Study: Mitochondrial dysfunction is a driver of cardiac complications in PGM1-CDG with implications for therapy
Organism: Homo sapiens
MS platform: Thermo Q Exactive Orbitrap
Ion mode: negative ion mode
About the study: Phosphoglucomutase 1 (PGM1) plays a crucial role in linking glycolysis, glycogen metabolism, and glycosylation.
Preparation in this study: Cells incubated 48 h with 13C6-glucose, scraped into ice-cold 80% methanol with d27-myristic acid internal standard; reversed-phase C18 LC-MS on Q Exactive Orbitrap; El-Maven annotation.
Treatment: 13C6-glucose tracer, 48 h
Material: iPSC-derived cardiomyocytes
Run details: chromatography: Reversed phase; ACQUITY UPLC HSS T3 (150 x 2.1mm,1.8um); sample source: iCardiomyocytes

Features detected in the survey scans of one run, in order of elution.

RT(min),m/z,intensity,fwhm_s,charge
28.76,398.291,1.4e6,24,1
28.76,371.254,1.2e6,20,1
28.76,423.322,1.0e6,39,1
28.77,299.233,2.3e6,13,1
28.77,384.275,1.2e6,22,1
28.77,457.328,6.5e5,12,-
28.77,354.264,2.0e6,24,-
28.77,415.317,1.7e6,27,1
28.78,130.944,1.5e7,5,-
28.79,262.181,9.5e5,14,-
28.79,279.196,6.5e5,10,-
28.80,352.248,2.4e6,16,1
28.80,444.308,1.9e6,17,1
28.82,130.944,1.4e7,2,-
28.82,396.275,1.5e6,38,-
28.83,346.259,1.5e6,13,-
28.84,399.286,3.9e6,13,1
28.84,384.286,9.5e5,17,-
28.84,269.212,7.4e5,17,-
28.84,480.344,6.4e5,13,-
28.87,417.322,7.7e5,58,-
28.88,419.291,1.2e6,48,1
28.88,296.222,1.2e6,13,1
28.88,254.249,5.2e5,10,-
28.89,357.275,2.6e6,12,1
28.90,311.222,1.9e6,10,1
28.91,130.944,1.5e7,3,-
28.92,336.301,5.3e5,14,-
28.94,339.264,7.6e5,17,-
28.95,401.338,1.4e6,17,1
28.96,197.155,1.4e6,24,1
28.97,130.944,1.4e7,4,-
28.97,340.248,8.0e5,31,1
28.98,141.017,1.4e7,40,-
28.98,206.155,7.9e5,22,-
28.98,400.306,6.2e5,13,-
28.99,392.243,5.8e5,14,-
29.02,343.295,7.1e5,15,-
29.03,130.944,1.4e7,2,-
29.03,318.207,5.4e5,18,-
29.04,466.365,6.5e5,12,1
29.05,437.338,2.9e6,12,1
29.05,339.301,7.7e5,21,1
29.06,359.254,1.7e6,14,1
29.07,130.944,1.3e7,2,-
29.08,309.173,3.4e6,10,1
29.09,362.269,7.3e5,18,-
29.09,221.155,6.4e5,12,-
29.09,308.222,5.5e5,15,-
29.10,295.227,2.4e6,11,-
29.10,263.165,6.5e5,13,-
29.10,475.318,5.4e5,18,-
29.11,393.348,2.9e6,21,1
29.11,441.297,1.5e6,14,1
29.11,367.296,5.7e5,27,-
29.14,465.333,2.9e6,10,1
29.14,433.307,2.0e6,10,1
29.14,493.328,6.2e5,16,-
29.16,401.257,1.1e6,15,1
29.16,434.302,9.1e5,11,1
29.16,592.433,5.0e5,10,-
29.17,425.301,1.4e7,12,1
29.17,477.333,1.5e6,14,-
29.19,271.227,4.0e6,12,1
29.19,323.233,1.3e6,11,1
29.22,336.254,1.4e6,39,-
29.23,399.286,2.4e6,14,1
29.23,409.343,1.0e6,11,1
29.24,268.228,6.3e6,12,1
29.24,185.155,1.9e6,11,1
29.24,330.228,1.2e6,17,-
29.24,338.269,8.2e5,23,-
29.24,234.113,4.8e5,10,-
29.24,304.204,4.8e5,12,-
29.25,130.944,1.5e7,10,-
29.26,258.207,7.8e5,12,-
29.26,479.385,5.9e5,28,-
29.28,424.343,8.1e5,16,1
29.28,285.226,5.4e5,20,-
29.29,130.944,1.7e7,7,1
29.29,100.934,7.4e6,157,-
29.29,427.281,4.5e6,13,1
29.29,447.323,2.2e6,12,-
29.29,353.199,2.1e6,9,1
29.29,385.306,3.3e6,10,1
29.29,252.160,2.0e6,12,1
29.29,325.285,1.5e6,11,1
29.29,368.263,6.4e5,13,-
29.31,448.326,6.3e5,12,-
29.33,380.327,1.2e6,13,1
29.33,441.333,7.4e5,16,-
29.33,309.254,5.9e5,14,-
29.34,320.306,2.1e6,12,1
29.34,393.311,5.3e5,17,-
29.35,365.280,6.0e6,15,1
29.35,412.270,2.2e6,12,1
29.36,347.269,1.0e6,11,-
29.37,368.243,1.0e6,12,1
29.37,293.187,5.5e5,12,-
29.38,415.317,1.3e6,17,1
29.39,371.291,1.2e7,9,1
29.39,397.226,9.7e5,9,-
29.39,180.176,5.2e5,10,-
29.40,284.223,3.1e6,19,-
29.40,334.238,2.6e6,11,1
29.41,386.290,3.9e6,12,1
29.42,363.264,7.2e5,19,-
29.42,464.302,7.1e5,14,-
29.43,130.944,1.4e7,10,-
29.43,414.333,5.8e5,18,-
29.43,354.311,4.9e5,13,-
29.45,369.275,4.2e6,13,1
29.45,429.297,1.0e6,16,-
29.48,184.134,5.3e5,14,-
29.49,313.238,1.0e6,10,-
29.49,491.349,5.4e5,103,-
29.49,402.276,5.2e5,10,-
29.50,357.275,5.7e6,12,1
29.51,382.259,8.1e5,12,-
29.51,223.170,6.7e5,11,-
29.51,332.243,5.6e5,11,-
29.51,297.254,5.1e5,12,-
29.52,421.226,5.9e5,9,-
29.53,141.017,1.0e7,4,-
29.53,353.280,2.5e6,14,1
29.53,578.491,5.9e5,28,1
29.54,222.314,5.3e6,2,-
29.54,337.285,1.8e6,13,1
29.54,397.307,1.4e6,14,1
29.54,536.407,8.3e5,27,1
29.56,366.264,1.6e6,13,1
29.56,451.354,9.2e5,13,1
29.56,377.316,6.2e5,11,-
29.56,281.106,4.7e5,12,-
29.57,415.354,9.9e5,19,1
29.58,341.127,2.3e6,14,-
29.58,449.302,2.1e6,13,1
29.58,529.302,1.9e6,10,1
29.59,222.314,1.3e7,10,1
29.59,141.017,9.6e6,17,-
29.59,221.308,3.9e6,4,-
29.59,250.145,2.1e6,11,1
29.59,220.302,9.5e5,9,-
29.60,293.179,2.8e6,9,1
29.60,359.254,1.1e6,12,-
29.61,430.365,5.4e6,12,1
29.61,370.343,1.2e6,13,1
29.62,270.207,1.0e6,13,1
29.62,336.217,5.9e5,10,-
29.63,542.454,5.6e5,46,-
29.64,326.187,3.2e6,3,-
29.65,430.328,1.2e6,31,-
29.65,262.181,7.3e5,14,-
29.66,295.202,1.2e6,16,1
29.66,466.365,5.4e5,12,-
29.67,130.944,1.3e7,9,-
29.67,199.170,3.2e6,10,1
29.67,297.243,2.9e6,13,1
29.68,352.248,1.4e6,12,1
29.68,421.307,1.3e6,13,1
29.69,324.254,1.1e6,16,1
29.72,362.254,3.2e6,14,1
29.73,205.160,6.8e6,10,1
29.73,165.041,1.6e6,10,-
29.73,439.317,1.3e6,19,1
29.73,269.187,6.4e5,10,-
29.74,379.296,1.1e6,14,1
29.75,130.944,1.3e7,4,-
29.77,346.249,1.6e6,13,1
29.78,428.313,1.1e6,9,1
29.79,354.264,8.6e5,16,1
29.79,498.355,5.7e5,13,-
29.80,380.280,5.7e6,10,1
29.80,414.286,9.4e5,15,-
29.80,320.259,6.0e5,12,-
29.80,192.139,9.3e5,13,-
29.82,413.301,1.6e7,10,1
29.82,130.944,1.3e7,3,-
29.82,272.223,3.5e6,10,1
29.82,139.076,2.8e6,12,1
29.82,389.257,1.6e6,11,1
29.82,213.197,6.2e5,13,-
29.82,168.176,5.5e5,6,-
29.83,296.222,2.5e6,12,1
29.83,399.286,9.5e5,16,1
29.83,332.222,5.5e5,26,-
29.83,422.338,5.4e5,13,-
29.83,482.360,5.3e5,13,-
29.84,141.017,9.5e6,54,-
29.84,320.199,4.9e5,13,-
29.85,476.386,4.8e5,12,-
29.86,284.223,5.6e6,13,1
29.86,340.248,9.2e5,12,-
29.88,330.228,8.1e5,13,-
29.89,400.306,5.0e6,11,1
29.89,429.333,1.8e6,12,1
29.89,347.269,7.0e5,13,-
29.89,653.301,6.6e5,8,1
29.90,401.130,1.6e6,58,-
29.90,407.291,9.8e5,12,1
29.90,462.151,6.2e5,40,-
29.91,129.056,2.6e6,16,-
29.91,453.333,1.9e6,12,1
29.91,463.148,4.8e5,39,-
29.93,297.254,1.4e6,12,1
29.93,227.213,7.1e5,14,-
29.94,441.297,9.2e5,18,1
29.94,337.205,5.8e5,10,-
29.95,421.379,2.4e6,16,1
29.95,433.307,2.0e6,11,1
29.95,500.370,4.9e5,19,-
29.96,424.343,1.7e6,17,1
29.96,335.270,1.2e6,17,1
29.98,397.307,2.5e6,13,1
29.98,337.285,1.3e6,15,1
29.98,424.306,9.1e5,17,1
29.98,362.269,6.6e5,25,1
29.99,371.291,2.6e6,11,1
30.02,550.459,1.1e6,10,1
30.04,453.369,1.2e6,16,1
30.06,485.360,1.2e6,17,1
30.07,505.302,2.1e6,10,1
30.07,483.344,1.3e6,23,1
30.07,413.338,1.3e6,14,1
30.07,353.316,5.6e5,13,-
30.07,531.318,5.3e5,10,1
30.08,380.280,1.2e7,9,1
30.08,320.259,9.5e5,9,1
30.08,356.235,6.0e5,9,-
30.09,461.152,3.8e6,61,-
30.09,376.270,3.0e6,14,-
30.09,366.264,5.1e5,13,-
30.10,368.280,1.3e6,13,1
30.10,269.187,4.8e5,13,-
30.11,467.349,1.2e6,31,1
30.12,339.199,1.6e7,12,1
30.12,130.944,1.2e7,3,-
30.12,271.227,2.7e6,14,1
30.12,377.272,9.9e5,51,-
30.13,272.223,2.7e6,10,1
30.13,653.301,7.2e5,9,1
30.14,484.376,5.7e5,13,-
30.15,299.233,4.2e6,10,1
30.15,369.275,2.2e6,12,1
30.15,429.297,1.4e6,12,1
30.15,342.264,1.0e6,10,1
30.17,455.327,7.4e5,9,1
30.18,465.406,5.0e5,14,-
30.19,225.186,9.4e5,15,-
30.19,249.336,6.9e5,13,-
30.20,238.343,3.4e6,3,1
30.20,405.287,1.8e6,9,1
30.20,299.258,1.3e6,16,1
30.20,405.311,6.9e5,12,-
30.21,250.343,3.1e6,13,1
30.21,237.336,9.0e5,10,-
30.21,386.290,8.2e5,12,1
30.22,130.944,1.2e7,8,-
30.22,283.238,4.5e6,13,1
30.22,142.124,4.2e6,11,1
30.22,197.155,2.2e6,9,1
30.22,365.280,1.9e6,11,1
30.22,481.328,1.2e6,10,1
30.22,376.262,1.2e6,10,1
30.22,340.285,4.9e5,10,-
30.24,441.369,7.6e5,16,1
30.24,388.285,5.6e5,11,-
30.24,417.210,5.1e5,14,-
30.25,393.311,2.2e6,12,1
30.25,493.328,7.2e5,10,1
30.26,442.292,6.5e5,10,-
30.27,319.227,1.5e6,12,1
30.27,411.286,8.6e5,13,1
30.30,130.944,1.1e7,5,-
30.30,284.223,6.3e6,10,1
30.30,113.022,1.5e6,224,-
30.30,213.186,8.9e5,22,-
30.30,345.193,6.3e5,9,-
30.30,384.254,5.2e5,10,-
30.31,416.301,2.0e6,20,1
30.31,431.312,1.6e6,11,1
30.31,371.291,1.2e6,13,1
30.31,351.253,6.4e5,8,-
30.31,406.296,6.4e5,14,-
30.31,487.354,5.7e5,24,1
30.34,428.349,4.2e6,10,1
30.35,114.092,2.5e6,23,-
30.35,368.327,2.1e6,11,1
30.35,391.274,1.3e6,23,1
30.36,130.944,1.1e7,17,-
30.36,196.171,2.6e6,14,1
30.36,481.401,6.3e5,15,1
30.37,468.381,6.9e5,10,1
30.38,408.359,5.8e5,13,1
30.40,354.264,5.4e6,12,1
30.41,397.307,1.3e6,21,1
30.41,381.275,5.3e5,13,-
30.42,417.333,1.3e6,18,1
30.43,471.380,6.6e5,26,-
30.44,415.317,1.2e7,23,1
30.44,455.349,5.9e5,17,-
30.45,401.302,1.4e6,55,-
30.47,139.076,1.4e6,14,-
30.48,158.119,1.4e7,36,1
30.48,227.213,7.5e6,14,1
30.48,427.317,5.1e6,14,1
30.48,304.227,1.2e6,16,1
30.48,403.273,1.0e6,13,-
30.48,497.415,8.3e5,14,-
30.51,413.374,4.9e6,12,1
30.51,496.412,2.9e6,13,-
30.52,248.202,2.5e6,9,1
30.53,240.233,8.4e5,10,-
30.54,335.270,1.1e6,12,1
30.55,251.201,2.7e6,13,1
30.55,272.223,1.0e6,12,1
30.57,115.921,1.6e7,6,-
30.57,463.317,2.0e6,12,1
30.57,403.296,1.1e6,13,1
30.57,425.338,6.8e5,33,-
30.57,123.012,6.4e5,76,-
30.58,434.302,6.9e5,16,1
30.58,340.285,5.1e5,12,-
30.58,501.354,8.8e5,14,1
30.59,409.343,8.3e5,20,1
30.59,470.368,5.0e5,17,-
30.60,486.391,7.4e5,36,-
30.61,254.371,2.7e6,3,-
30.61,486.428,5.6e5,13,1
30.62,421.307,2.4e6,13,1
30.62,353.280,1.8e6,10,1
30.63,526.459,1.2e6,18,1
30.64,423.359,7.9e5,10,1
30.64,426.370,5.7e5,36,-
30.66,378.337,4.7e6,8,1
30.66,234.976,6.2e5,54,-
30.66,424.343,5.8e5,13,-
30.66,213.186,5.1e5,7,-
30.67,172.098,3.0e6,14,1
30.68,252.358,2.4e6,2,-
30.68,212.165,2.1e6,16,1
30.69,338.269,1.1e6,7,1
30.71,499.339,7.9e5,8,-
30.72,427.390,1.7e7,12,1
30.72,324.253,5.0e5,10,-
30.73,401.338,1.2e6,16,-
30.73,403.317,7.7e5,51,-
30.74,489.277,1.6e6,10,1
30.75,251.352,7.9e6,3,-
30.75,75.009,1.3e6,3,-
30.78,130.944,1.3e7,10,-
30.78,254.362,1.1e7,6,1
30.78,253.356,2.9e6,6,-
30.78,483.380,2.3e6,14,1
30.78,369.275,1.7e6,13,-
30.78,414.314,1.1e6,15,-
30.79,633.716,4.9e6,7,1
30.79,350.358,1.4e6,13,-
30.79,599.655,1.3e6,14,-
30.79,530.725,1.3e6,14,-
30.79,414.500,1.2e6,13,-
30.79,253.821,1.0e6,6,2
30.79,239.059,1.0e6,10,-
30.79,773.678,8.8e5,9,1
30.79,725.725,8.8e5,11,1
30.79,612.690,6.2e5,6,-
30.79,593.648,5.9e5,9,-
30.79,694.695,5.5e5,9,-
30.79,682.767,5.4e5,7,-
30.79,213.074,5.2e5,6,-
30.80,210.150,7.9e6,9,-
30.80,287.368,2.6e6,11,-
30.80,531.731,2.6e6,13,1
30.80,257.378,2.0e6,10,-
30.80,759.663,1.7e6,10,1
30.80,700.731,1.6e6,15,1
30.80,678.736,1.6e6,7,1
30.80,412.490,1.5e6,12,-
30.80,432.384,1.2e6,14,1
30.80,299.369,1.2e6,11,-
30.80,255.556,1.1e6,6,-
30.80,530.370,9.6e5,11,1
30.80,290.347,6.3e5,11,-
30.80,402.341,5.2e5,7,-
30.80,778.706,5.0e5,14,-
30.80,537.586,4.9e5,5,-
30.80,459.335,4.9e5,7,-
30.80,529.718,4.8e5,13,-
30.80,473.282,1.5e7,8,1
30.80,600.661,4.7e6,14,1
30.80,585.640,4.3e6,14,-
30.80,300.376,3.8e6,11,1
30.80,364.373,1.9e6,13,1
30.80,255.381,1.6e6,10,-
30.80,312.379,1.6e6,11,-
30.80,632.709,1.5e6,7,-
30.80,584.633,1.1e6,13,-
30.80,363.367,7.6e5,13,-
30.80,254.924,7.3e5,12,-
30.80,504.718,7.1e5,7,-
